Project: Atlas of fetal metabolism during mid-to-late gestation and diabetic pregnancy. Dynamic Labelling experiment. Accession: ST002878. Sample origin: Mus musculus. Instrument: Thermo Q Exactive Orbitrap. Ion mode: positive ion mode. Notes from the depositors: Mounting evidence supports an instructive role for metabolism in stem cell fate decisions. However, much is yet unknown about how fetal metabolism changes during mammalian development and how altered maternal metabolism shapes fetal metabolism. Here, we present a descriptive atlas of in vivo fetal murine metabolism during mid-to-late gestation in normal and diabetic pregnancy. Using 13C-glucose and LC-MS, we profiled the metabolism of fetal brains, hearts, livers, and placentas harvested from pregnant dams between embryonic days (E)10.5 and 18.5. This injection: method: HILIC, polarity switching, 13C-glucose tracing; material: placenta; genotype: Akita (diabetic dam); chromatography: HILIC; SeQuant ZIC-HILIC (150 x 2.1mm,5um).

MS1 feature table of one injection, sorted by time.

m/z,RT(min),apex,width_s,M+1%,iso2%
194.032,7.95,1.2e4,17,-,-
856.448,7.95,9.9e3,32,-,-
213.039,7.95,9.4e3,14,-,-
124.039,7.95,9.0e3,104,-,-
241.048,7.95,8.6e3,17,-,-
102.013,7.95,5.7e3,17,-,-
114.128,7.95,4.6e3,23,-,-
457.166,8.01,7.7e4,14,17,-
652.050,8.01,7.6e4,14,-,-
450.156,8.01,6.1e4,17,-,-
168.065,8.01,5.0e4,24,-,-
191.066,8.01,4.0e4,23,-,-
257.073,8.01,2.4e4,20,-,-
546.200,8.01,2.0e4,46,29,-
229.087,8.01,1.9e4,14,-,-
426.989,8.01,1.7e4,17,-,-
187.071,8.01,1.2e4,23,-,-
109.028,8.01,1.2e4,17,-,-
212.032,8.01,1.1e4,26,-,-
625.112,8.01,1.1e4,17,-,-
584.156,8.01,9.9e3,27,-,-
111.044,8.01,9.1e3,133,-,-
570.187,8.01,8.8e3,30,-,-
317.062,8.01,8.4e3,23,-,-
201.123,8.01,7.9e3,14,-,-
99.044,8.01,5.3e3,13,-,-
235.091,8.06,8.0e4,20,-,-
217.081,8.06,7.8e4,20,-,-
144.065,8.06,6.6e4,24,-,-
576.190,8.06,6.2e4,30,24,-
405.007,8.06,5.9e4,20,-,-
296.063,8.06,5.6e4,23,-,-
239.031,8.06,4.3e4,20,-,-
637.134,8.06,3.5e4,17,-,-
314.083,8.06,2.5e4,13,-,-
123.044,8.06,2.4e4,17,-,-
126.055,8.06,2.2e4,24,-,-
793.069,8.06,1.8e4,13,-,-
707.218,8.06,1.5e4,20,-,-
291.111,8.06,1.4e4,20,-,-
242.078,8.06,1.4e4,17,-,-
257.041,8.06,1.1e4,13,-,-
422.034,8.06,1.0e4,17,-,-
203.052,8.06,6.3e3,20,-,-
353.061,8.11,5.8e4,13,-,-
248.159,8.11,4.7e4,23,-,-
207.971,8.11,4.4e4,17,-,-
172.071,8.11,4.2e4,20,-,-
293.083,8.11,4.1e4,13,-,-
236.072,8.11,3.9e4,61,-,-
164.073,8.11,3.8e4,17,-,-
771.086,8.11,3.2e4,13,-,-
163.060,8.11,2.9e4,27,-,-
284.171,8.11,2.8e4,13,-,-
342.138,8.11,2.3e4,27,-,-
127.039,8.11,1.9e4,27,-,-
771.260,8.11,1.8e4,17,-,-
284.084,8.11,1.8e4,17,-,-
96.045,8.11,1.1e4,27,-,-
274.091,8.11,1.0e4,13,-,-
241.985,8.11,1.0e4,17,-,-
272.087,8.11,8.7e3,23,-,-
115.069,8.11,7.8e3,24,-,-
236.080,8.11,7.1e3,27,-,-
245.148,8.11,4.9e3,30,-,-
749.104,8.17,6.4e4,17,-,-
182.057,8.17,5.7e4,17,-,-
231.026,8.17,5.3e4,23,-,-
262.102,8.17,4.8e4,27,-,-
506.122,8.17,3.9e4,17,-,-
133.049,8.17,3.3e4,20,-,-
180.086,8.17,3.1e4,20,-,-
348.990,8.17,3.0e4,17,-,-
484.140,8.17,2.7e4,17,-,-
124.937,8.17,2.5e4,53,-,-
85.029,8.17,2.5e4,30,-,-
179.982,8.17,2.4e4,20,-,-
115.039,8.17,2.3e4,26,-,-
890.123,8.17,2.2e4,14,-,-
546.026,8.17,1.5e4,14,-,-
375.094,8.17,1.4e4,17,-,-
756.169,8.17,1.0e4,14,-,-
167.979,8.17,9.6e3,23,-,-
288.074,8.17,6.9e3,13,-,-
166.107,8.17,6.7e3,74,-,-
569.053,8.22,7.3e4,17,16,-
327.008,8.22,7.0e4,23,-,-
450.016,8.22,6.9e4,17,-,-
424.062,8.22,6.4e4,17,-,-
298.096,8.22,5.3e4,20,-,-
446.044,8.22,4.8e4,17,-,-
130.159,8.22,4.5e4,43,-,-
205.034,8.22,4.2e4,20,-,-
732.374,8.22,3.8e4,30,-,-
161.992,8.22,3.3e4,23,-,-
468.027,8.22,2.7e4,17,-,-
799.136,8.22,2.6e4,26,-,-
142.020,8.22,2.4e4,20,-,-
262.138,8.22,2.3e4,20,-,-
142.032,8.22,2.1e4,17,-,-
591.035,8.22,2.0e4,17,-,-
343.011,8.22,1.9e4,17,-,-
878.547,8.22,1.8e4,20,-,-
319.160,8.22,1.8e4,13,-,-
290.145,8.22,1.6e4,17,-,-
732.054,8.22,1.6e4,13,-,-
223.074,8.22,1.4e4,17,-,-
304.160,8.22,1.4e4,33,-,-
732.792,8.22,1.4e4,23,-,-
878.947,8.22,1.4e4,23,-,-
244.092,8.22,1.3e4,17,-,-
74.097,8.22,1.1e4,118,-,-
609.045,8.22,1.0e4,13,-,-
290.085,8.22,1.0e4,40,-,-
325.091,8.22,9.8e3,14,-,-
471.998,8.22,8.2e3,13,-,-
201.964,8.22,8.1e3,36,-,-
891.853,8.22,7.0e3,30,-,-
420.317,8.22,6.7e3,224,-,-
112.075,8.22,6.7e3,101,-,-
102.128,8.22,4.9e3,26,-,-
212.084,8.28,6.9e4,160,-,-
212.105,8.28,4.7e4,146,-,-
220.003,8.28,4.5e4,23,-,-
212.103,8.28,3.9e4,122,-,-
799.043,8.28,3.6e4,26,-,-
221.076,8.28,3.6e4,20,-,-
878.750,8.28,2.9e4,23,-,-
212.081,8.28,2.6e4,84,-,-
469.103,8.28,2.6e4,16,-,-
320.217,8.28,2.3e4,17,-,-
143.023,8.28,1.7e4,17,-,-
798.586,8.28,1.6e4,10,-,-
732.707,8.28,1.3e4,27,-,-
810.503,8.28,1.2e4,27,-,-
420.161,8.28,1.1e4,27,-,-
879.048,8.28,8.2e3,30,-,-
234.133,8.28,4.7e3,74,-,-
335.072,8.34,8.2e4,20,-,-
253.007,8.34,7.0e4,26,-,-
268.102,8.34,5.5e4,13,-,-
639.121,8.34,4.6e4,13,-,-
798.953,8.34,4.3e4,23,-,-
144.982,8.34,3.9e4,214,-,-
798.861,8.34,3.6e4,26,-,-
732.457,8.34,3.4e4,20,-,-
148.071,8.34,3.2e4,16,-,-
798.771,8.34,3.1e4,23,-,-
490.071,8.34,3.0e4,13,-,-
245.073,8.34,2.0e4,16,-,-
212.108,8.34,1.9e4,40,-,-
732.291,8.34,1.8e4,20,155,-
559.155,8.34,1.8e4,50,-,-
810.687,8.34,1.7e4,26,-,-
810.596,8.34,1.7e4,33,-,-
878.848,8.34,1.6e4,23,-,-
976.165,8.34,1.5e4,23,-,-
742.962,8.34,1.5e4,23,-,-
248.087,8.34,1.5e4,16,-,-
394.026,8.34,1.4e4,16,-,-
976.387,8.34,1.2e4,30,-,-
372.044,8.34,1.2e4,13,-,-
230.186,8.34,1.2e4,13,-,-
444.958,8.34,1.2e4,9,-,-
304.078,8.34,1.1e4,17,-,-
424.984,8.34,1.1e4,13,-,-
397.146,8.34,9.9e3,13,-,-
416.008,8.34,8.2e3,16,-,-
676.267,8.34,7.8e3,13,-,-
137.065,8.34,7.6e3,64,-,-
247.093,8.34,5.8e3,16,-,-
371.034,8.39,4.6e4,20,-,-
175.082,8.39,4.6e4,13,-,-
98.984,8.39,4.4e4,30,-,-
465.076,8.39,3.0e4,13,-,-
535.144,8.39,3.0e4,13,-,-
275.170,8.39,2.5e4,17,-,-
798.679,8.39,2.3e4,20,-,-
732.208,8.39,2.1e4,20,150,-
878.649,8.39,1.8e4,30,-,-
357.054,8.39,1.5e4,43,-,-
891.653,8.39,1.1e4,16,-,-
321.950,8.39,9.8e3,23,-,-
299.969,8.39,6.3e3,13,-,-
346.039,8.44,7.2e4,26,-,-
283.966,8.44,2.9e4,20,-,-
305.948,8.44,2.4e4,26,-,-
160.060,8.44,1.2e4,16,-,-
401.916,8.44,1.2e4,16,-,-
810.320,8.44,9.4e3,23,-,-
179.048,8.44,8.9e3,66,-,-
423.898,8.44,8.5e3,23,-,-
344.084,8.44,8.5e3,13,-,-
154.044,8.44,4.2e3,20,-,-
748.294,8.50,4.1e4,16,27,-
152.070,8.50,3.9e4,20,-,-
176.961,8.50,2.8e4,20,-,-
110.060,8.50,2.8e4,23,-,-
147.112,8.50,2.4e4,23,-,-
191.066,8.50,2.1e4,20,-,-
287.063,8.50,1.7e4,16,-,-
298.136,8.50,1.6e4,17,-,-
240.924,8.50,1.5e4,17,-,-
198.075,8.50,1.2e4,17,-,-
278.909,8.50,1.2e4,14,-,-
770.276,8.50,1.1e4,20,-,-
368.021,8.50,1.0e4,17,-,-
810.867,8.50,8.5e3,30,-,-
158.922,8.50,7.7e3,24,-,-
676.037,8.50,7.3e3,16,-,-
213.123,8.50,7.1e3,98,-,-
446.017,8.50,5.7e3,17,-,-
105.110,8.50,5.3e3,47,-,-
135.116,8.50,4.3e3,64,-,-
140.070,8.50,4.3e3,37,-,-
562.152,8.55,5.8e4,20,22,-
380.856,8.55,2.2e4,20,-,-
304.999,8.55,2.2e4,20,-,-
207.005,8.55,1.3e4,17,-,-
99.044,8.55,1.2e4,37,-,-
482.196,8.55,1.0e4,14,-,-
244.895,8.55,9.5e3,23,-,-
219.133,8.55,8.0e3,30,-,-
213.047,8.55,6.5e3,14,-,-
262.906,8.61,6.2e4,27,-,-
447.065,8.61,6.1e4,17,15,-
293.083,8.61,2.4e4,13,-,-
382.864,8.61,2.3e4,23,-,-
289.161,8.61,1.6e4,14,-,-
450.125,8.61,1.6e4,17,-,-
112.109,8.61,1.3e4,17,-,-
231.010,8.61,1.2e4,20,-,-
300.890,8.61,1.2e4,27,-,-
584.134,8.61,1.1e4,14,-,-
612.178,8.61,1.0e4,17,-,-
83.086,8.61,8.9e3,126,-,-
354.034,8.61,8.4e3,75,-,-
322.872,8.61,8.3e3,20,-,-
424.958,8.61,8.2e3,20,-,-
144.101,8.67,3.4e4,92,-,-
204.134,8.67,3.3e4,24,-,-
178.992,8.67,2.6e4,10,-,-
233.149,8.67,2.5e4,14,-,-
323.180,8.67,1.3e4,14,-,-
653.128,8.67,1.2e4,13,-,-
437.132,8.67,1.1e4,13,-,-
235.164,8.67,1.1e4,27,-,-
198.943,8.67,8.0e3,47,-,-
133.080,8.67,7.9e3,24,-,-
81.034,8.67,6.8e3,13,-,-
114.128,8.67,6.8e3,40,-,-
256.074,8.67,5.8e3,13,-,-
310.309,8.67,3.8e3,27,-,-
310.112,8.72,4.4e4,17,-,-
631.147,8.72,4.3e4,17,22,-
290.145,8.72,2.3e4,17,-,-
140.994,8.72,9.4e3,13,-,-
157.097,8.72,7.0e3,283,-,-
80.050,8.72,5.1e3,91,-,-
164.930,8.78,8.1e4,75,-,-
219.004,8.78,7.0e4,20,12,-
273.036,8.78,3.4e4,24,-,-
647.114,8.78,3.2e4,24,-,-
234.144,8.78,2.9e4,13,-,-
313.028,8.78,2.6e4,20,-,-
237.015,8.78,2.0e4,17,-,-
528.078,8.78,1.7e4,17,-,-
646.193,8.78,1.2e4,24,-,-
116.143,8.78,1.1e4,20,-,-
284.888,8.78,1.0e4,62,-,-
139.039,8.78,8.5e3,20,-,-
767.071,8.78,7.0e3,20,-,-
335.010,8.78,6.5e3,13,-,-
153.102,8.78,5.8e3,51,-,-
183.974,8.78,5.6e3,34,-,-
401.138,8.78,5.6e3,30,-,-
536.163,8.78,4.4e3,13,-,-
100.112,8.83,8.3e4,118,7,-
262.150,8.83,5.3e4,17,-,-
261.120,8.83,3.2e4,88,-,-
265.007,8.83,2.2e4,17,-,-
708.252,8.83,1.5e4,30,-,-
286.989,8.83,1.2e4,17,-,-
181.008,8.83,9.4e3,24,-,-
180.903,8.83,7.9e3,65,-,-
176.091,8.83,4.6e3,27,-,-
445.118,8.83,4.3e3,81,-,-
730.234,8.89,5.7e4,30,32,8
145.049,8.89,5.4e4,40,-,-
85.029,8.89,3.7e4,27,-,-
505.174,8.89,2.8e4,24,22,-
163.060,8.89,2.8e4,27,-,-
198.027,8.89,2.5e4,14,-,-
303.046,8.89,1.6e4,30,-,-
342.138,8.89,1.1e4,20,-,-
790.723,8.89,6.1e3,20,-,-
171.005,8.89,6.0e3,14,-,-
187.107,8.89,5.5e3,44,-,-
289.091,8.89,5.3e3,17,-,-
197.153,8.89,4.5e3,24,-,-
94.065,8.89,4.4e3,78,-,-
131.081,8.89,4.3e3,30,-,-
225.123,8.89,4.2e3,37,-,-
180.101,8.89,3.9e3,47,-,-
426.989,8.95,5.6e4,17,-,-
567.060,8.95,4.2e4,17,-,-
543.130,8.95,3.5e4,24,20,-
738.243,8.95,2.9e4,27,24,-
292.981,8.95,2.2e4,17,-,-
260.052,8.95,1.8e4,17,-,-
212.109,8.95,1.7e4,77,-,-
285.120,8.95,1.6e4,37,-,-
549.138,8.95,1.4e4,20,-,-
730.981,8.95,1.2e4,17,-,-
333.085,8.95,8.0e3,74,-,-
212.061,8.95,6.5e3,40,-,-
555.187,8.95,6.2e3,13,-,-
137.132,8.95,4.9e3,58,-,-
199.032,9.01,6.9e4,20,-,-
134.044,9.01,4.8e4,20,-,-
102.128,9.01,2.6e4,27,-,-
298.051,9.01,2.5e4,17,-,-
261.154,9.01,2.5e4,13,-,-
274.970,9.01,2.4e4,17,-,-
633.006,9.01,2.3e4,20,-,-
307.031,9.01,1.6e4,13,-,-
471.057,9.01,1.6e4,13,-,-
177.050,9.01,1.4e4,14,-,-
201.098,9.01,1.2e4,13,-,-
404.094,9.01,1.1e4,17,-,-
227.065,9.01,8.1e3,13,-,-
97.025,9.01,6.7e3,13,-,-
218.124,9.01,6.4e3,13,-,-
212.127,9.01,6.3e3,100,-,-
81.070,9.01,4.5e3,51,-,-
191.053,9.01,4.1e3,40,-,-
617.946,9.06,5.0e4,17,-,-
618.071,9.06,4.4e4,20,-,-
618.196,9.06,3.6e4,17,-,-
705.936,9.06,3.4e4,17,-,-
706.223,9.06,3.1e4,20,-,-
617.821,9.06,2.7e4,20,69,-
706.080,9.06,2.6e4,20,-,-
706.366,9.06,2.3e4,17,-,-
351.186,9.06,2.2e4,17,-,-
823.592,9.06,2.1e4,17,-,-
706.509,9.06,1.4e4,20,-,-
988.111,9.06,1.3e4,13,-,-
823.927,9.06,1.3e4,17,-,-
618.448,9.06,1.3e4,24,-,-
988.512,9.06,1.2e4,20,-,-
774.230,9.06,1.2e4,14,-,-
988.310,9.06,1.2e4,20,-,-
319.160,9.06,1.1e4,24,-,-
823.425,9.06,1.1e4,17,172,-
156.026,9.06,9.0e3,14,-,-
450.126,9.06,8.8e3,14,-,-
169.122,9.06,5.3e3,51,-,-
258.278,9.06,4.9e3,471,-,-
198.123,9.06,4.3e3,37,-,-
156.138,9.06,4.2e3,43,-,-
289.161,9.11,3.6e4,13,-,-
464.233,9.11,2.0e4,13,-,-
492.239,9.11,1.9e4,13,-,-
506.004,9.11,1.8e4,17,-,-
538.081,9.11,1.8e4,13,-,-
617.695,9.11,1.4e4,13,-,-
987.909,9.11,1.2e4,17,-,-
116.107,9.11,5.8e3,88,-,-
408.027,9.17,6.4e4,20,-,-
243.073,9.17,5.3e4,27,-,-
430.009,9.17,2.2e4,17,-,-
145.097,9.17,1.8e4,31,-,-
112.108,9.17,1.5e4,31,-,-
265.055,9.17,1.4e4,27,-,-
527.986,9.17,1.4e4,13,-,-
278.062,9.17,1.3e4,17,-,-
948.461,9.17,1.2e4,13,-,-
948.211,9.17,1.0e4,13,-,-
402.019,9.17,9.9e3,13,-,-
287.037,9.17,3.8e3,24,-,-
127.039,9.23,8.0e4,20,-,-
225.015,9.23,6.5e4,17,-,-
175.082,9.23,6.3e4,17,-,-
98.984,9.23,5.9e4,20,-,-
304.999,9.23,3.9e4,20,-,-
207.005,9.23,3.0e4,20,-,-
386.013,9.23,1.1e4,14,-,-
140.010,9.23,9.8e3,14,-,-
362.118,9.23,8.2e3,14,-,-
326.981,9.23,8.1e3,27,-,-
233.058,9.23,5.1e3,14,-,-
596.310,9.28,2.6e4,24,-,-
794.409,9.28,2.3e4,21,78,-
681.496,9.28,2.0e4,24,-,-
112.116,9.28,1.8e4,225,-,-
318.176,9.28,1.8e4,14,-,-
680.779,9.28,1.7e4,21,-,-
594.808,9.28,1.5e4,17,-,-
953.491,9.28,1.4e4,24,-,-
